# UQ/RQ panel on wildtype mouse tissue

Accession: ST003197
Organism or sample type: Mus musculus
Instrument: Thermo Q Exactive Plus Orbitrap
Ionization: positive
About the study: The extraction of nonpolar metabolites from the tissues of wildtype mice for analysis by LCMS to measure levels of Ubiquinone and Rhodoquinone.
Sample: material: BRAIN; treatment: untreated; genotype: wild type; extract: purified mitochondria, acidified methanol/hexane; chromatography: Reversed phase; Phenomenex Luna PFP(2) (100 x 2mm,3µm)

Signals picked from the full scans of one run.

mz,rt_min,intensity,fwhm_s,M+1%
602.521,10.65,4.2e4,10,-
834.248,10.65,3.4e4,4,-
866.483,10.65,4.7e4,2,-
925.507,10.65,3.2e4,5,-
856.495,10.66,8.7e4,12,-
606.553,10.66,5.8e4,13,-
929.591,10.66,3.3e4,1,-
759.621,10.67,8.9e4,1,-
862.521,10.67,3.6e4,1,-
819.591,10.67,5.2e4,2,-
813.528,10.67,1.4e5,13,-
841.576,10.67,6.9e4,9,-
611.532,10.67,6.7e4,19,-
928.605,10.67,5.9e4,3,-
857.511,10.67,5.6e4,13,-
854.570,10.67,3.7e4,1,-
636.545,10.67,3.8e4,10,-
759.623,10.68,7.9e4,0,-
820.610,10.68,6.9e4,1,-
845.455,10.68,4.4e4,8,-
843.442,10.68,3.3e4,1,-
830.554,10.68,5.6e4,2,-
889.569,10.68,4.4e4,1,-
759.578,10.69,9.4e4,1,-
911.554,10.69,5.9e4,13,-
818.578,10.69,1.2e5,3,-
821.605,10.69,3.3e4,2,82
770.019,10.69,3.5e4,5,-
867.477,10.70,3.6e4,2,-
842.565,10.70,4.0e4,2,-
928.581,10.70,6.5e4,8,59
748.383,10.70,3.2e4,2,-
840.434,10.70,3.7e4,1,-
604.536,10.71,4.1e4,11,-
866.482,10.71,3.9e4,1,-
822.602,10.71,3.5e4,1,-
686.201,10.71,7.4e4,83,-
803.448,10.71,3.6e4,3,-
912.569,10.71,3.3e4,2,-
852.488,10.71,4.1e4,1,-
801.536,10.71,3.4e4,2,-
800.522,10.71,6.9e4,2,-
844.572,10.72,3.7e4,3,-
829.547,10.72,3.6e4,2,-
680.479,10.72,3.3e4,18,-
824.457,10.72,5.7e4,7,-
805.452,10.72,4.5e4,1,-
939.463,10.72,3.6e4,6,-
913.446,10.72,3.5e4,6,-
734.778,10.72,3.8e4,2,-
820.609,10.72,7.9e4,1,37
734.842,10.73,4.2e4,1,-
840.436,10.73,4.1e4,1,-
851.468,10.73,8.2e4,20,-
866.469,10.73,5.2e4,1,66
725.631,10.73,4.0e4,2,-
759.623,10.73,9.6e4,1,-
900.554,10.73,5.9e4,26,63
842.570,10.74,4.3e4,4,-
734.671,10.74,7.9e4,1,-
805.565,10.74,7.2e4,1,-
613.517,10.74,8.0e4,13,-
861.524,10.74,6.3e4,11,-
866.479,10.74,4.6e4,1,-
889.570,10.74,4.6e4,4,-
847.477,10.75,6.9e4,1,-
889.585,10.75,6.1e4,1,-
750.904,10.75,3.7e4,2,-
821.603,10.75,3.6e4,2,-
825.461,10.75,3.4e4,3,-
844.574,10.75,4.3e4,5,-
852.480,10.75,4.1e4,3,-
614.521,10.75,3.6e4,3,-
891.467,10.76,5.8e4,35,-
907.529,10.76,5.5e4,5,-
857.510,10.76,5.2e4,7,-
800.531,10.76,5.0e4,3,-
854.559,10.76,4.7e4,1,-
862.519,10.76,4.2e4,2,-
832.241,10.76,4.6e4,73,-
831.503,10.76,7.0e4,3,-
852.494,10.76,3.9e4,2,-
818.575,10.76,1.3e5,1,-
866.475,10.76,4.9e4,3,-
976.766,10.77,3.8e4,2,-
759.578,10.77,1.1e5,1,-
802.565,10.77,4.4e4,6,-
950.754,10.77,3.4e4,5,-
898.486,10.77,3.9e4,2,-
817.549,10.77,3.7e4,3,-
750.764,10.77,1.2e5,19,-
820.612,10.77,7.5e4,2,-
803.436,10.78,3.7e4,3,-
844.587,10.78,3.4e4,1,-
829.547,10.78,3.4e4,5,-
855.539,10.78,3.4e4,1,-
851.471,10.78,5.2e4,2,-
621.526,10.78,4.0e4,15,-
939.468,10.79,4.2e4,1,-
785.577,10.79,1.2e5,2,-
